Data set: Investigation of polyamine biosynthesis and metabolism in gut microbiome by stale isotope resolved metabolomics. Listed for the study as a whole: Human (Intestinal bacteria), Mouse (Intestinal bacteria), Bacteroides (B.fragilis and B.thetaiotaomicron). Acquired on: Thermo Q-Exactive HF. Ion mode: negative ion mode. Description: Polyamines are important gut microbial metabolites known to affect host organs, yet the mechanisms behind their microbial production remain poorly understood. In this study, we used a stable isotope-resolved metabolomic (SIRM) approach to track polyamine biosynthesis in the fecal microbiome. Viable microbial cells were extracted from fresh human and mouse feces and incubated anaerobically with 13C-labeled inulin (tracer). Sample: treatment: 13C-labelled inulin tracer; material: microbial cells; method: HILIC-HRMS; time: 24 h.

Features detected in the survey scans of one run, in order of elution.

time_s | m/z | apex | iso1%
451 | 68.9936 | 9.5e5 | -
452 | 91.0197 | 1.5e6 | -
453 | 167.0183 | 4.0e6 | -
453 | 176.0449 | 1.6e6 | -
453 | 115.0740 | 1.3e6 | -
453 | 68.9936 | 1.0e6 | -
453 | 121.0271 | 5.6e5 | -
453 | 132.0278 | 5.2e5 | 7
453 | 91.0198 | 1.6e6 | -
453 | 59.0118 | 6.5e5 | -
454 | 91.0197 | 1.2e6 | -
455 | 96.9674 | 7.3e6 | -
455 | 61.9862 | 1.4e6 | -
455 | 62.9952 | 5.0e5 | -
455 | 93.0323 | 4.8e5 | -
457 | 165.0383 | 1.0e6 | -
457 | 96.9674 | 5.9e6 | -
457 | 61.9863 | 9.9e5 | -
459 | 61.9863 | 1.3e6 | -
459 | 101.0584 | 1.2e6 | -
459 | 96.9674 | 7.8e6 | -
459 | 68.9936 | 9.8e5 | -
460 | 167.0184 | 8.0e6 | 7
460 | 96.9674 | 6.2e6 | -
460 | 91.0198 | 9.7e5 | -
460 | 112.9832 | 6.0e5 | -
460 | 59.0118 | 5.8e5 | -
463 | 150.0568 | 5.0e5 | -
463 | 96.9674 | 7.2e6 | -
464 | 61.9863 | 7.7e5 | 4
465 | 98.9645 | 4.2e6 | 1
465 | 202.9678 | 2.7e6 | 3
465 | 68.9936 | 1.1e6 | -
465 | 112.9832 | 7.6e5 | 3
465 | 59.0118 | 7.2e5 | -
465 | 87.0428 | 5.1e5 | -
465 | 62.9952 | 4.8e5 | -
467 | 179.0537 | 4.6e6 | 6
467 | 134.8922 | 6.1e5 | -
467 | 96.9674 | 8.2e6 | -
467 | 132.0278 | 4.8e5 | 7
467 | 232.0913 | 4.5e5 | -
467 | 150.0568 | 4.5e5 | -
471 | 68.9936 | 1.1e6 | -
471 | 132.0278 | 4.7e5 | -
471 | 96.9674 | 8.9e6 | -
471 | 112.9832 | 7.8e5 | -
471 | 85.0020 | 4.6e5 | -
472 | 59.0118 | 5.7e5 | -
472 | 61.9863 | 1.0e6 | -
473 | 96.9674 | 5.9e6 | -
474 | 62.9952 | 4.7e5 | -
475 | 65.0124 | 2.3e6 | -
476 | 91.0197 | 3.0e6 | -
476 | 65.0124 | 2.8e6 | -
476 | 101.0584 | 2.4e6 | -
476 | 61.9863 | 1.9e6 | -
476 | 115.0740 | 1.4e6 | -
476 | 62.9952 | 8.3e5 | -
476 | 87.0428 | 7.0e5 | 4
476 | 93.0322 | 6.8e5 | -
476 | 94.9783 | 5.4e5 | -
478 | 65.0124 | 2.7e6 | -
480 | 65.0124 | 3.1e6 | -
480 | 59.0118 | 7.6e5 | 6
481 | 61.9862 | 2.6e6 | -
481 | 143.1052 | 5.2e5 | 12
481 | 68.9936 | 1.9e6 | -
481 | 87.0428 | 8.5e5 | -
481 | 93.0322 | 6.9e5 | 7
481 | 100.9832 | 5.0e5 | -
483 | 59.0118 | 6.0e5 | -
483 | 65.0124 | 2.2e6 | -
483 | 245.1117 | 7.7e5 | 12
485 | 91.0197 | 2.3e6 | -
485 | 61.9862 | 2.3e6 | -
485 | 68.9936 | 1.2e6 | -
485 | 115.0740 | 1.2e6 | -
485 | 121.0271 | 6.3e5 | -
485 | 65.0124 | 2.7e6 | -
485 | 118.0485 | 1.7e6 | -
485 | 181.0692 | 1.1e6 | 8
485 | 255.9752 | 8.8e5 | 6
485 | 59.0118 | 7.3e5 | -
486 | 101.0584 | 1.9e6 | -
486 | 93.0322 | 5.4e5 | -
486 | 94.9783 | 5.1e5 | -
488 | 61.9863 | 2.0e6 | -
490 | 65.0124 | 2.1e6 | -
490 | 68.9936 | 1.0e6 | -
490 | 61.9863 | 1.5e6 | -
491 | 118.0485 | 2.9e6 | -
491 | 61.9944 | 5.6e5 | -
492 | 61.9863 | 1.2e6 | -
493 | 115.0740 | 1.0e6 | -
493 | 154.0597 | 5.9e5 | -
493 | 121.0271 | 5.8e5 | -
493 | 143.1052 | 4.9e5 | -
493 | 244.1641 | 4.6e5 | 11
494 | 115.0740 | 1.0e6 | -
494 | 121.0270 | 5.3e5 | -
495 | 154.0597 | 7.1e5 | -
497 | 61.9863 | 2.1e6 | -
497 | 101.0584 | 1.8e6 | -
498 | 154.0596 | 1.0e6 | -
499 | 65.0124 | 2.6e6 | -
499 | 59.0118 | 5.7e5 | -
499 | 195.0484 | 5.5e5 | 8
500 | 118.0485 | 5.5e6 | 4
500 | 91.0198 | 2.6e6 | 2
500 | 61.9863 | 2.1e6 | -
500 | 101.0584 | 1.7e6 | -
500 | 61.9944 | 9.5e5 | -
501 | 118.0485 | 4.0e6 | -
501 | 61.9946 | 4.5e5 | -
501 | 101.0584 | 2.1e6 | -
502 | 91.0197 | 2.4e6 | -
502 | 68.9936 | 1.3e6 | -
502 | 115.0740 | 1.3e6 | -
502 | 87.0428 | 6.9e5 | -
502 | 61.9862 | 2.0e6 | -
502 | 202.0695 | 5.3e5 | 15
502 | 147.0274 | 4.5e5 | -
503 | 65.0124 | 1.8e6 | -
505 | 154.0597 | 3.8e6 | -
505 | 165.0383 | 1.7e6 | -
505 | 121.0271 | 6.7e5 | 8
505 | 143.1052 | 6.0e5 | -
505 | 65.0124 | 2.3e6 | -
505 | 68.9936 | 1.0e6 | -
505 | 61.9863 | 1.9e6 | 2
505 | 91.0197 | 1.9e6 | -
505 | 101.0584 | 1.5e6 | -
505 | 115.0740 | 1.1e6 | -
507 | 65.0124 | 2.2e6 | -
507 | 61.9863 | 1.8e6 | -
507 | 61.9944 | 6.0e5 | -
507 | 88.0381 | 5.8e5 | -
509 | 61.9863 | 1.2e6 | -
509 | 154.0596 | 3.5e6 | -
509 | 65.0124 | 2.1e6 | -
509 | 68.9936 | 9.6e5 | -
510 | 61.9862 | 1.7e6 | -
512 | 61.9862 | 1.3e6 | -
513 | 154.0597 | 5.3e6 | -
513 | 88.0381 | 1.3e6 | -
514 | 118.0485 | 6.7e5 | -
514 | 65.0124 | 2.6e6 | -
514 | 61.9863 | 1.7e6 | -
514 | 101.0584 | 1.4e6 | -
514 | 68.9936 | 1.0e6 | -
514 | 59.0118 | 7.3e5 | 5
514 | 87.0428 | 4.7e5 | -
516 | 154.0597 | 6.3e6 | -
516 | 101.0584 | 1.3e6 | -
516 | 167.9945 | 1.1e6 | -
516 | 115.0740 | 9.9e5 | -
516 | 121.0271 | 4.9e5 | -
516 | 61.9863 | 1.3e6 | -
516 | 59.0118 | 6.7e5 | -
517 | 61.9863 | 1.4e6 | -
517 | 143.1053 | 4.9e5 | -
517 | 88.0381 | 2.2e6 | -
518 | 61.9863 | 1.8e6 | -
518 | 128.0329 | 5.5e5 | -
519 | 91.0197 | 1.8e6 | -
519 | 61.9863 | 1.6e6 | -
519 | 101.0584 | 1.3e6 | -
519 | 68.9936 | 9.5e5 | -
520 | 88.0381 | 2.7e6 | 4
520 | 61.9863 | 1.6e6 | -
522 | 59.0118 | 6.8e5 | -
522 | 88.0381 | 3.1e6 | -
522 | 65.0124 | 2.4e6 | 4
523 | 61.9863 | 1.7e6 | -
523 | 302.9580 | 9.6e5 | -
523 | 281.0246 | 6.0e5 | -
523 | 121.0271 | 4.6e5 | -
523 | 59.0118 | 6.4e5 | -
524 | 91.0198 | 6.5e5 | -
525 | 88.0381 | 3.5e6 | -
526 | 59.0118 | 6.0e5 | 7
526 | 65.0124 | 2.0e6 | -
526 | 101.0584 | 1.3e6 | -
526 | 115.0740 | 1.2e6 | 8
526 | 128.0328 | 6.8e5 | -
526 | 143.1053 | 5.5e5 | -
526 | 87.0428 | 4.7e5 | -
526 | 154.0597 | 4.2e6 | 7
526 | 167.9945 | 1.2e6 | -
526 | 68.9936 | 9.9e5 | 1
526 | 121.0270 | 5.7e5 | -
527 | 88.0381 | 3.8e6 | 5
527 | 101.0584 | 1.5e6 | -
529 | 88.0381 | 4.5e6 | 5
529 | 65.0124 | 2.2e6 | -
529 | 61.9863 | 2.1e6 | -
530 | 195.0484 | 2.7e6 | 6
530 | 115.0740 | 1.2e6 | -
531 | 65.0124 | 2.2e6 | -
